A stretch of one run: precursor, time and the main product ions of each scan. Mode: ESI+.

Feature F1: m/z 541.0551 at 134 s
271.0317 (100); 156.0101 (46); 273.0277 (12); 283.1091 (7); 144.0668 (6); 279.0328 (5); 272.0319 (5); 353.2216 (5); 254.9212 (4); 362.9785 (4); 432.0526 (4); 159.0098 (4); 324.1524 (4); 326.9958 (4); 334.8635 (4); 355.1013 (4); 186.0758 (4); 336.0203 (4); 410.9569 (4); 539.1864 (4); 238.0771 (4); 236.0967 (4)

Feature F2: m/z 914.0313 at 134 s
293.0138 (100); 505.0049 (13); 493.5912 (11); 204.0892 (10); 295.0115 (10); 294.0162 (9); 354.0169 (8); 485.4469 (8); 716.2684 (8); 508.7057 (8); 617.4199 (8); 776.7977 (8); 474.9944 (7); 594.4649 (7); 442.0226 (7); 512.1094 (7); 741.0853 (7); 455.6546 (6); 597.4412 (6); 733.0075 (6); 212.0983 (6); 433.1015 (6)

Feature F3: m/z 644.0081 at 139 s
644.0115 (100); 641.0040 (30); 602.0226 (15); 641.4854 (13); 642.0014 (8); 186.0799 (7); 302.9198 (7); 315.0351 (7); 269.9470 (6); 542.0056 (6); 604.0361 (6); 243.9326 (5); 622.0204 (5); 127.0918 (5); 319.2305 (5); 603.0265 (5); 355.2322 (5); 608.5853 (5); 221.0422 (5); 562.0233 (5); 477.9876 (4); 579.5134 (4)

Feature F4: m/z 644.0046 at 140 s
644.0093 (100); 641.0114 (26); 602.0242 (23); 455.9931 (7); 601.9267 (6); 239.9888 (6); 641.5035 (6); 642.0095 (6); 187.1098 (6); 518.0076 (5); 196.9295 (5); 202.0535 (5); 311.9541 (4); 375.9440 (4); 602.9670 (4); 303.0992 (4); 622.0173 (4); 226.9752 (4); 435.9626 (4); 329.1577 (4); 284.0660 (4); 582.0300 (4)

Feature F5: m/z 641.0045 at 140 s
641.0032 (100); 602.0183 (55); 603.0182 (27); 231.0255 (18); 368.8802 (13); 328.1545 (12); 593.7322 (12); 464.7415 (11); 415.9848 (11); 498.1307 (11); 290.8830 (10); 583.0503 (10); 169.1325 (10); 264.9139 (10); 339.6669 (10); 541.0369 (10); 365.0151 (9); 457.7004 (9); 490.4828 (9); 457.9941 (9); 593.0948 (9); 249.1107 (8)

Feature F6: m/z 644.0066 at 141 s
644.0065 (100); 641.0020 (56); 582.0223 (11); 480.1452 (8); 504.7776 (8); 204.0860 (8); 603.0270 (8); 637.9664 (8); 518.0143 (7); 270.2468 (7); 608.2598 (6); 168.0716 (6); 620.9755 (6); 639.9691 (6); 431.8989 (6); 641.5180 (6); 294.0115 (5); 412.9590 (5); 422.2038 (5); 602.7010 (5); 635.8418 (5); 187.1044 (5)

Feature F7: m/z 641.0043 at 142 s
641.0016 (100); 602.0248 (40); 373.9653 (24); 540.0156 (19); 377.0968 (16); 248.9799 (15); 436.8412 (13); 588.1769 (12); 190.0540 (12); 601.9047 (12); 253.1265 (12); 571.4637 (12); 413.9490 (11); 315.9073 (11); 351.9494 (11); 361.7937 (11); 478.1694 (11); 607.2145 (11); 609.0525 (11); 177.0895 (10); 457.9659 (10); 197.9752 (10)

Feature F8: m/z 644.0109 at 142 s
644.0067 (100); 602.0226 (36); 641.0065 (33); 641.5125 (9); 637.9893 (8); 187.1089 (8); 288.1445 (7); 141.1244 (7); 498.7674 (6); 500.7812 (6); 477.9862 (6); 540.0120 (6); 441.1017 (6); 248.9780 (5); 321.8955 (5); 393.9455 (5); 571.5603 (5); 514.7316 (5); 602.7783 (5); 217.0396 (5); 536.2215 (5); 308.8872 (4)

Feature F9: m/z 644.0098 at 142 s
644.0095 (100); 641.0070 (31); 602.0251 (16); 641.5020 (10); 603.0322 (7); 642.3186 (7); 273.7372 (5); 447.8333 (5); 455.9971 (4); 378.0525 (4); 581.9994 (4); 448.9475 (4); 517.9996 (4); 563.0312 (3); 581.0463 (3); 640.8403 (3); 269.9743 (3); 504.0306 (3); 270.1393 (3); 237.1353 (3); 255.9268 (3); 287.0991 (3)

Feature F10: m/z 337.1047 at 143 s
337.1016 (100); 252.9560 (11); 314.2063 (10); 159.0990 (9); 244.0754 (9); 263.8931 (9); 147.1128 (8); 213.9923 (8); 304.0950 (8); 318.1056 (8); 259.1506 (8); 233.1289 (7); 278.9947 (7); 294.9149 (7); 320.1682 (7); 138.0258 (7); 262.0593 (7); 275.1557 (7); 115.0872 (6); 130.0648 (6); 241.0964 (6); 163.0410 (6)

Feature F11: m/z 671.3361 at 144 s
671.3359 (100); 229.1543 (53); 187.1082 (48); 443.1910 (46); 213.1213 (14); 230.1586 (14); 622.0277 (12); 398.1683 (11); 188.1146 (9); 348.9458 (8); 623.0327 (8); 666.8947 (8); 183.1448 (8); 215.0989 (8); 267.0974 (8); 367.0926 (8); 572.7656 (7); 229.0925 (7); 539.6588 (7); 541.0277 (7); 255.0522 (7); 620.4175 (7)

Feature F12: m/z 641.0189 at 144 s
602.0235 (100); 641.0117 (45); 582.0084 (22); 562.0199 (20); 415.9652 (17); 373.9612 (16); 540.0049 (16); 468.4294 (15); 156.0896 (14); 455.9900 (14); 477.9913 (12); 586.3051 (12); 255.1266 (12); 443.1515 (12); 164.9567 (11); 269.9333 (11); 545.6570 (11); 316.9640 (11); 364.1609 (11); 471.0189 (11); 178.9827 (11); 287.9548 (11)

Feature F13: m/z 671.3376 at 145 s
229.1530 (100); 671.3355 (82); 443.1880 (36); 641.0117 (18); 309.1416 (17); 187.1055 (15); 141.1065 (13); 230.1604 (12); 272.1249 (12); 602.0229 (12); 654.3104 (11); 327.1317 (10); 623.0261 (10); 294.1489 (10); 444.2003 (10); 580.5594 (9); 581.2098 (9); 400.1821 (9); 528.0692 (9); 239.1054 (9); 243.9491 (9); 337.9477 (9)

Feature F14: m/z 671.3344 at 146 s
671.3382 (100); 229.1575 (77); 187.1102 (32); 215.1048 (24); 443.1932 (20); 126.0537 (20); 542.1808 (19); 640.9995 (16); 622.0322 (15); 421.9753 (14); 580.9398 (13); 380.1764 (13); 444.1964 (12); 661.1640 (12); 343.1972 (12); 563.6243 (12); 267.0978 (11); 382.3767 (11); 141.1052 (11); 458.8191 (11); 623.0267 (11); 253.0734 (10)

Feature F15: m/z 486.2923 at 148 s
229.1552 (100); 486.2927 (15); 230.1569 (14); 330.2036 (14); 129.1042 (12); 157.0986 (12); 258.1389 (8); 171.1105 (5); 213.1360 (5); 229.1124 (4); 231.1613 (4); 330.3232 (4); 411.4888 (4); 136.0768 (4); 253.0905 (4); 468.2763 (4); 428.2708 (3); 325.0886 (3); 331.2121 (3); 177.1329 (3); 469.2916 (3); 330.0560 (3)

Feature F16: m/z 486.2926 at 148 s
229.1549 (100); 330.2003 (32); 129.1019 (23); 230.1565 (14); 181.0957 (13); 486.2904 (9); 201.1255 (8); 282.0402 (7); 314.1184 (7); 136.0746 (6); 171.1030 (6); 325.7993 (6); 157.0889 (6); 331.2126 (6); 119.0505 (6); 101.0755 (6); 191.1187 (5); 446.2092 (5); 385.0950 (5); 141.0675 (5); 227.0558 (5); 311.1673 (5)

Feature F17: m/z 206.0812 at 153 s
206.0824 (100); 160.0745 (75); 188.0711 (69); 130.0649 (66); 118.0638 (39); 146.0605 (34); 170.0609 (27); 131.0712 (18); 143.0757 (13); 192.0051 (12); 161.0779 (11); 189.0618 (8); 132.0753 (7); 133.0772 (7); 142.0635 (6); 129.8250 (5); 143.9922 (5); 144.0789 (5); 171.0666 (5); 117.0589 (5); 146.0283 (5); 165.9627 (5)

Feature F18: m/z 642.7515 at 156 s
641.0018 (100); 642.7440 (56); 602.0160 (52); 179.0068 (32); 126.0553 (29); 455.9779 (28); 518.0065 (27); 569.7408 (25); 456.0154 (24); 622.0220 (24); 464.1522 (23); 539.1044 (23); 582.0115 (23); 461.5464 (22); 590.1005 (22); 259.1316 (21); 619.4754 (21); 128.0717 (20); 546.3099 (19); 559.1843 (19); 284.3176 (19); 573.0190 (19)

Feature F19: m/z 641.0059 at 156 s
602.0261 (100); 641.0035 (98); 569.7378 (83); 186.9896 (30); 116.0796 (27); 246.9209 (27); 409.0755 (27); 599.9911 (27); 526.6033 (25); 532.2011 (24); 543.1913 (24); 582.0367 (24); 162.0889 (23); 638.3594 (23); 195.9084 (23); 200.8858 (23); 276.9476 (23); 571.2330 (23); 516.8838 (22); 518.0047 (22); 549.4242 (22); 126.0620 (21)

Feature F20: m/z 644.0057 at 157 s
644.0113 (100); 641.5084 (30); 641.0020 (30); 602.0268 (22); 309.9524 (8); 642.0092 (8); 534.1390 (8); 582.0065 (7); 459.6870 (7); 524.1334 (6); 540.5426 (6); 570.2236 (6); 123.9956 (6); 288.9443 (6); 586.5999 (6); 248.1287 (6); 625.5805 (6); 187.0257 (5); 265.1118 (5); 448.1634 (5); 559.9476 (5); 625.0271 (5)

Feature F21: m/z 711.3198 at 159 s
711.3127 (100); 201.1258 (82); 126.0546 (45); 508.2472 (43); 344.1487 (36); 204.0870 (34); 263.1024 (22); 229.1141 (20); 205.1039 (19); 483.2086 (19); 262.1187 (17); 622.0512 (16); 280.1244 (15); 546.2394 (15); 202.1239 (14); 343.1464 (14); 246.0771 (13); 234.1224 (13); 685.3158 (13); 264.1097 (13); 360.0476 (13); 463.2196 (12)

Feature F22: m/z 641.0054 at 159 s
641.0095 (100); 602.0175 (77); 155.1357 (32); 582.0151 (30); 335.0135 (29); 213.1281 (25); 301.0293 (25); 504.2223 (25); 468.1259 (24); 468.1883 (24); 508.4642 (24); 562.0197 (24); 207.9480 (21); 561.6971 (20); 260.0861 (19); 347.0597 (19); 414.2268 (19); 452.0592 (19); 594.0922 (19); 356.2269 (18); 550.9804 (18); 183.1042 (17)

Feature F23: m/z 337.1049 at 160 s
337.1062 (100); 176.1150 (12); 333.0899 (12); 181.0188 (10); 76.0387 (8); 168.9901 (7); 276.9911 (7); 299.7890 (7); 181.0845 (7); 265.0594 (7); 304.9908 (7); 334.1093 (7); 127.0843 (6); 147.0466 (6); 271.0568 (6); 203.0994 (6); 256.8997 (6); 289.1332 (6); 294.0762 (6); 331.0593 (6); 265.0896 (6); 91.0509 (6)

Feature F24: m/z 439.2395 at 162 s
147.0429 (100); 292.2005 (79); 204.1031 (63); 439.2413 (27); 275.1764 (24); 221.1279 (21); 119.0474 (20); 245.1535 (16); 293.2058 (16); 205.1085 (14); 148.0435 (12); 402.8043 (10); 379.2389 (9); 222.0609 (9); 294.1972 (9); 142.0891 (9); 274.2040 (9); 134.9238 (8); 416.9886 (8); 210.0305 (8); 248.8129 (8); 377.0429 (8)

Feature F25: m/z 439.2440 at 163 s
147.0446 (100); 292.2032 (74); 204.1020 (63); 439.2411 (27); 119.0496 (21); 293.2037 (19); 275.1815 (17); 147.0239 (11); 203.1247 (9); 276.1818 (9); 148.0480 (8); 129.1367 (7); 274.1878 (7); 201.0552 (6); 120.0516 (6); 221.1349 (6); 140.0673 (5); 433.1183 (5); 437.1808 (5); 184.0207 (5); 229.1430 (5); 395.1829 (5)

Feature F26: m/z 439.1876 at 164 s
439.1893 (100); 147.0439 (93); 292.2017 (70); 204.1028 (61); 323.0920 (29); 201.0533 (25); 256.0629 (22); 274.1901 (21); 422.1633 (20); 275.1724 (17); 148.0468 (11); 298.1067 (11); 203.1164 (11); 379.1917 (8); 206.1109 (8); 116.0713 (8); 436.6862 (7); 202.0686 (7); 220.0509 (7); 427.8466 (7); 102.0446 (7); 117.9980 (7)

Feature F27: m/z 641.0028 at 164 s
641.0052 (100); 602.0177 (44); 582.0117 (36); 518.0121 (29); 353.9552 (23); 257.1862 (22); 221.0870 (17); 207.1352 (16); 295.9777 (16); 138.0585 (16); 393.0298 (16); 369.9825 (15); 311.9533 (15); 574.8174 (15); 537.9881 (15); 162.0251 (14); 246.9310 (14); 129.1038 (13); 164.0465 (13); 263.0738 (13); 366.9894 (13); 637.9606 (13)

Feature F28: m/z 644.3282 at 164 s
644.3186 (100); 641.5040 (82); 602.0206 (76); 640.9992 (47); 268.9927 (38); 257.1855 (34); 455.9769 (34); 642.7415 (33); 518.0196 (29); 147.0449 (28); 412.7914 (24); 188.9626 (24); 157.0056 (22); 429.1735 (21); 642.0018 (21); 128.0515 (21); 171.0748 (21); 356.0520 (21); 539.1503 (21); 494.1328 (20); 496.9767 (20); 640.0059 (20)

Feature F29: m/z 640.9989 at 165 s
602.0185 (100); 641.0053 (78); 542.0209 (20); 309.9536 (16); 324.1373 (16); 518.9996 (15); 637.9665 (15); 582.0188 (14); 518.0046 (14); 477.9889 (13); 601.9733 (12); 116.0704 (12); 513.4542 (11); 639.2730 (11); 340.9931 (11); 527.7583 (11); 311.9586 (10); 457.9308 (10); 476.1917 (10); 212.1058 (10); 562.0037 (10); 572.1080 (10)

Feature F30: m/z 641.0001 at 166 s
641.0077 (100); 602.0187 (77); 250.9422 (30); 435.9778 (30); 251.1323 (23); 474.4504 (22); 291.9452 (21); 542.0032 (21); 307.0093 (21); 302.6967 (20); 318.8827 (19); 197.1040 (19); 349.0032 (19); 608.8853 (19); 296.0672 (18); 454.0071 (18); 601.9671 (18); 344.6686 (18); 561.6618 (18); 455.9895 (17); 463.1624 (17); 253.0437 (16)

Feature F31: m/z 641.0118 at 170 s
602.0262 (100); 582.0030 (28); 562.0207 (21); 522.0175 (20); 518.0009 (18); 378.9807 (17); 393.9684 (15); 186.0675 (15); 538.0335 (15); 603.1480 (15); 554.1912 (14); 439.9801 (14); 538.4785 (14); 157.0561 (13); 251.0401 (13); 183.0437 (13); 224.8852 (13); 451.0328 (13); 523.2415 (13); 622.0412 (13); 249.9011 (12); 331.9505 (12)

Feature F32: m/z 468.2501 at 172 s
468.2447 (100); 322.2178 (47); 177.0547 (35); 147.0444 (24); 305.1845 (22); 204.1035 (16); 205.1006 (16); 292.1974 (16); 117.0317 (15); 148.0822 (11); 236.0473 (11); 237.0137 (11); 249.1578 (11); 250.0361 (11); 427.6985 (11); 130.0821 (11); 145.0246 (10); 178.0562 (10); 231.0887 (10); 130.0696 (10); 215.1392 (10); 113.0644 (10)

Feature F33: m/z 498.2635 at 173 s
498.2583 (100); 177.0559 (67); 322.2144 (25); 234.1131 (15); 178.0580 (14); 130.0627 (12); 305.1917 (11); 304.2006 (10); 395.2903 (8); 496.3471 (8); 145.0256 (7); 433.3706 (7); 437.3626 (7); 349.1057 (7); 412.6776 (7); 373.1648 (7); 445.9899 (7); 478.1403 (7); 117.0366 (6); 148.9564 (6); 385.2168 (6); 455.0659 (6)

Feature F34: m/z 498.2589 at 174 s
498.2621 (100); 177.0551 (69); 322.2212 (33); 145.0290 (27); 323.2131 (17); 234.1106 (14); 481.2378 (11); 382.2003 (9); 175.0290 (9); 338.9051 (8); 407.4883 (8); 306.2108 (8); 160.1312 (8); 213.0787 (8); 312.8417 (7); 140.0734 (7); 295.1848 (7); 339.1123 (7); 346.7417 (7); 358.1649 (7); 151.0366 (6); 199.1004 (6)

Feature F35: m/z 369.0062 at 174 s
269.9409 (100); 360.0052 (100); 349.0013 (98); 285.9273 (75); 321.2082 (75); 135.1188 (71); 358.0078 (71); 328.9884 (69); 120.9760 (65); 149.1308 (65); 208.9457 (65); 325.0463 (65); 343.0279 (65); 207.1109 (62); 271.9356 (60); 317.0009 (60); 214.9870 (56); 226.1419 (56); 311.9555 (56); 114.0350 (54); 132.1016 (54); 215.9201 (54)

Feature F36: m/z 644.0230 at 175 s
640.9943 (100); 602.0197 (98); 641.5082 (54); 622.0327 (43); 582.0121 (36); 333.1336 (31); 293.0584 (31); 582.0552 (31); 411.6619 (27); 562.0048 (27); 487.9590 (25); 603.0461 (25); 568.3812 (24); 356.9180 (23); 381.1192 (23); 493.4852 (23); 288.9833 (22); 129.0983 (21); 380.8862 (21); 477.9332 (21); 517.5336 (21); 534.7795 (21)

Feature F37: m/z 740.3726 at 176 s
740.3687 (100); 497.2708 (29); 498.2674 (17); 127.9329 (13); 400.2165 (10); 644.2366 (10); 338.0519 (10); 244.1060 (9); 705.2324 (9); 345.1110 (9); 235.9642 (8); 554.3289 (8); 610.2664 (8); 159.0949 (8); 204.9375 (8); 683.8397 (8); 127.0879 (8); 199.0853 (8); 199.1085 (8); 229.9853 (8); 435.0322 (8); 171.0929 (7)

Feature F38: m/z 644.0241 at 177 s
641.0089 (100); 641.5103 (55); 602.0269 (48); 642.0100 (39); 475.9858 (29); 502.2601 (28); 540.0089 (28); 622.0226 (28); 319.7187 (23); 225.9794 (22); 185.0388 (21); 554.0423 (20); 563.5387 (20); 157.0633 (20); 207.0703 (20); 209.0703 (20); 595.8243 (20); 120.0786 (19); 203.9890 (19); 393.9788 (19); 80.9491 (18); 227.9852 (18)

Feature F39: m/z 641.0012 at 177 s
602.0159 (100); 582.0152 (85); 321.2368 (47); 637.9714 (43); 254.0047 (42); 583.0833 (41); 347.0302 (38); 371.9704 (38); 542.0116 (37); 352.9539 (36); 493.4734 (35); 526.5049 (35); 638.3990 (35); 329.0534 (34); 172.0836 (32); 242.1559 (32); 255.1760 (32); 144.0668 (31); 339.9124 (31); 467.0250 (31); 317.6704 (30); 357.1071 (30)

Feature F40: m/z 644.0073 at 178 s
644.0103 (100); 641.0057 (27); 602.0194 (8); 641.5239 (5); 642.0153 (5); 562.0118 (3); 583.0974 (3); 619.9259 (3); 389.9342 (3); 604.0400 (3); 642.3099 (3); 555.4124 (3); 228.9160 (2); 603.0206 (2); 228.9836 (2); 640.0072 (2); 274.9351 (2); 150.0621 (2); 622.0271 (2); 318.9494 (2); 367.0857 (2); 367.1458 (2)

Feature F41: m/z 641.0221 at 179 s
602.0154 (100); 455.9850 (32); 622.2815 (31); 185.9398 (28); 203.9711 (28); 136.0754 (25); 271.0280 (24); 558.7245 (23); 230.9881 (23); 311.9477 (23); 493.8936 (22); 542.0341 (22); 393.9561 (21); 638.6729 (21); 144.0682 (19); 453.7690 (19); 596.3448 (19); 554.8459 (19); 582.0287 (19); 204.0884 (18); 248.9386 (18); 388.8832 (17)

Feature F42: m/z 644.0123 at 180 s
644.0097 (100); 641.0056 (27); 602.0140 (14); 641.5035 (11); 540.0078 (9); 603.0386 (9); 595.3326 (8); 462.9893 (6); 229.1554 (5); 491.9039 (5); 581.9977 (5); 470.8456 (5); 528.1026 (5); 421.0762 (5); 319.0106 (5); 498.0187 (4); 435.9791 (4); 331.2182 (4); 513.5035 (4); 229.1166 (4); 375.2723 (4); 492.9790 (4)

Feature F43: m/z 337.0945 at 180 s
132.9675 (100); 238.0380 (79); 257.9175 (67); 243.9282 (60); 306.0951 (56); 186.1071 (54); 331.2094 (54); 317.0736 (50); 318.9375 (50); 168.9840 (46); 307.8506 (46); 130.0690 (44); 289.0750 (42); 267.1198 (38); 314.2185 (38); 210.9442 (35); 247.1321 (35); 208.0597 (33); 255.0410 (33); 291.1182 (33); 202.1057 (31); 207.8778 (31)

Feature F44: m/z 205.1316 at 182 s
205.1329 (100); 178.1177 (18); 179.1255 (9); 196.1342 (7); 181.0130 (5); 116.0700 (5); 167.0283 (4); 188.0347 (4); 190.0170 (4); 185.0802 (4); 186.9253 (4); 194.9406 (4); 189.0226 (4); 193.0431 (3); 125.9619 (3)

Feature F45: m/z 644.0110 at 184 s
644.0083 (100); 641.0066 (25); 602.0156 (9); 641.5049 (9); 499.9928 (4); 493.5812 (3); 543.1437 (3); 595.0878 (3); 538.0134 (3); 295.0542 (3); 163.0600 (3); 630.8375 (3); 592.1601 (2); 602.0714 (2); 372.7285 (2); 551.5386 (2); 628.3292 (2); 331.1295 (2); 613.3345 (2); 622.1411 (2); 477.0386 (2); 577.9610 (2)

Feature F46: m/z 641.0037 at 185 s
602.0221 (100); 641.0076 (80); 603.0252 (18); 582.0266 (17); 413.2594 (14); 431.2374 (14); 561.9946 (14); 500.3923 (14); 144.1024 (14); 317.9322 (14); 301.0608 (13); 306.8273 (13); 470.9965 (13); 231.0246 (13); 378.0002 (13); 212.0252 (12); 496.0180 (12); 435.9788 (12); 466.9656 (12); 339.2129 (11); 498.8181 (11); 540.0024 (11)

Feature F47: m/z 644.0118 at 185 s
644.0120 (100); 641.0006 (13); 641.5057 (12); 602.0195 (6); 229.1684 (5); 578.3720 (5); 489.9389 (4); 364.7841 (4); 476.9053 (4); 599.9481 (4); 284.0269 (3); 355.0875 (3); 452.9719 (3); 512.1650 (3); 579.9854 (3); 617.9720 (3); 337.1707 (3); 431.9412 (3); 529.2952 (3); 128.9847 (3); 443.4298 (3); 489.7379 (3)

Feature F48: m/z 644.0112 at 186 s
644.0114 (100); 641.0063 (24); 641.5024 (11); 602.0249 (10); 562.0013 (4); 177.0543 (4); 641.9896 (4); 234.0086 (3); 622.0269 (3); 595.3243 (3); 301.1088 (3); 640.9181 (3); 542.5439 (3); 605.1268 (3); 268.9287 (3); 523.6039 (3); 497.2284 (3); 588.2239 (3); 589.5699 (3); 302.2247 (2); 350.9635 (2); 548.5108 (2)

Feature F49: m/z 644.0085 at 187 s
644.0132 (100); 641.0002 (29); 602.0278 (17); 641.4928 (9); 642.5007 (8); 641.5412 (4); 540.0081 (4); 253.0017 (3); 522.7312 (3); 531.1041 (3); 562.0071 (3); 145.0533 (3); 206.1462 (3); 565.3845 (3); 581.9941 (3); 273.0337 (3); 547.3719 (3); 401.2075 (3); 414.3264 (3); 551.0615 (3); 442.2589 (3); 291.9016 (3)

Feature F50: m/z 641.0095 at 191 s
602.0256 (100); 641.0075 (87); 622.0266 (36); 521.8358 (32); 582.0200 (32); 493.3729 (31); 429.0735 (28); 520.0095 (28); 258.9734 (27); 357.0890 (26); 489.5850 (25); 381.0517 (24); 457.9931 (24); 639.1560 (24); 242.1469 (23); 353.1929 (23); 529.5298 (23); 568.4292 (23); 474.4969 (22); 211.1119 (21); 146.0541 (20); 432.8907 (20)

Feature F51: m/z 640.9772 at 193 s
602.0253 (100); 330.9471 (30); 542.0023 (30); 363.0266 (27); 539.9613 (23); 221.0922 (22); 299.0800 (22); 324.9163 (22); 550.8080 (22); 582.0351 (22); 310.9356 (21); 322.9115 (21); 449.9371 (21); 622.0494 (21); 573.2628 (20); 622.1749 (20); 214.8798 (19); 250.1106 (19); 364.6625 (19); 462.1802 (19); 474.9227 (19); 161.1309 (19)

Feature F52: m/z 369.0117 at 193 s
349.0077 (100); 138.9893 (69); 339.2309 (60); 367.1487 (54); 349.1198 (53); 263.9462 (52); 331.9555 (48); 358.0090 (45); 338.7179 (44); 359.0169 (43); 312.0842 (39); 254.9295 (37); 229.9600 (36); 239.9442 (34); 278.1701 (34); 319.0847 (34); 367.2011 (34); 157.1246 (33); 189.9434 (33); 208.9876 (33); 223.0378 (32); 265.0498 (32)

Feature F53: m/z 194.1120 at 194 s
135.0441 (100); 177.9906 (37); 179.0780 (30); 159.0918 (26); 172.9732 (20); 109.9576 (15)

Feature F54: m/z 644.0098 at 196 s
644.0098 (100); 641.0105 (24); 641.5168 (6); 602.0266 (4); 578.1478 (3); 641.9901 (3); 455.9830 (3); 448.3013 (3); 270.9773 (3); 339.2210 (3); 410.2329 (2); 595.0776 (2); 140.0732 (2); 274.9354 (2); 447.9945 (2); 521.0153 (2); 548.9979 (2); 214.9720 (2); 449.1591 (2); 578.5471 (2); 610.0042 (2); 638.9592 (2)

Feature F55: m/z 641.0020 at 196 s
641.0003 (100); 602.0211 (67); 531.8056 (27); 330.1344 (24); 229.9118 (23); 266.0520 (22); 266.9066 (22); 316.2924 (22); 321.2240 (22); 386.9770 (22); 426.9740 (22); 568.4919 (21); 467.2687 (20); 275.1647 (20); 142.1242 (19); 421.9283 (19); 455.1014 (19); 431.1465 (18); 468.1899 (18); 322.0435 (18); 603.0229 (17); 264.0134 (16)

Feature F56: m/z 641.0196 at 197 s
602.0405 (100); 171.1116 (73); 254.0368 (67); 181.0505 (66); 147.0446 (64); 393.9731 (60); 495.2949 (58); 249.0557 (52); 561.0287 (48); 517.9993 (46); 613.4969 (45); 578.3625 (43); 601.9936 (43); 355.2351 (42); 501.9947 (42); 86.0976 (40); 191.1042 (40); 622.0123 (40); 637.6628 (40); 639.2734 (40); 262.0291 (39); 568.1399 (39)

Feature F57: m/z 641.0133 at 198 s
602.0173 (100); 636.7062 (44); 587.4068 (39); 173.1375 (34); 481.0132 (33); 455.9795 (32); 341.1335 (31); 349.9710 (29); 509.7229 (27); 522.2098 (27); 528.5158 (27); 566.1326 (27); 218.9960 (25); 298.1328 (25); 573.2479 (25); 110.0603 (24); 312.9802 (24); 366.9805 (24); 476.9744 (24); 570.5956 (24); 206.9638 (23); 334.8507 (23)

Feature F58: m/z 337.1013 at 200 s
337.1042 (100); 235.8651 (9); 179.0233 (8); 331.2121 (8); 125.0968 (7); 307.0010 (7); 317.2249 (7); 84.9575 (6); 311.2052 (6); 141.0968 (6); 255.9225 (5); 298.9322 (5); 259.2055 (5); 322.2065 (5); 118.8746 (5); 244.9191 (5); 259.1183 (5); 147.0456 (4); 178.0461 (4)

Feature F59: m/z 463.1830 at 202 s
463.1855 (100); 324.0995 (11); 166.0747 (10); 418.4321 (8); 419.3495 (8); 243.0760 (7); 147.1157 (7); 218.0303 (7); 304.1672 (7); 369.2097 (7); 180.9139 (6); 272.9464 (6); 420.5135 (6); 109.0629 (6); 231.1646 (6); 288.1355 (6); 348.1191 (6); 431.0580 (6); 116.0703 (6); 189.1110 (6); 363.9601 (6); 392.8932 (6)

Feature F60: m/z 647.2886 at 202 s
644.0120 (100); 645.0022 (23); 163.0577 (17); 393.0625 (13); 219.0222 (12); 643.9184 (12); 459.3415 (11); 527.0920 (11); 231.0175 (11); 407.0811 (9); 520.2377 (9); 639.6929 (9); 498.0744 (9); 321.0093 (8); 355.0912 (8); 411.0836 (8); 550.6464 (8); 572.7852 (8); 483.8631 (8); 238.0336 (8); 337.1101 (8); 85.0657 (7)

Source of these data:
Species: Homo sapiens
Instrument: impact
Sample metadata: extract: ethanol-water (9:1); method: C18 reverse phase, ESI positive, Maxis Impact HD; material: feces; time: day 18; clinical group: healthy
Project: Malawi Legume Study
Accession: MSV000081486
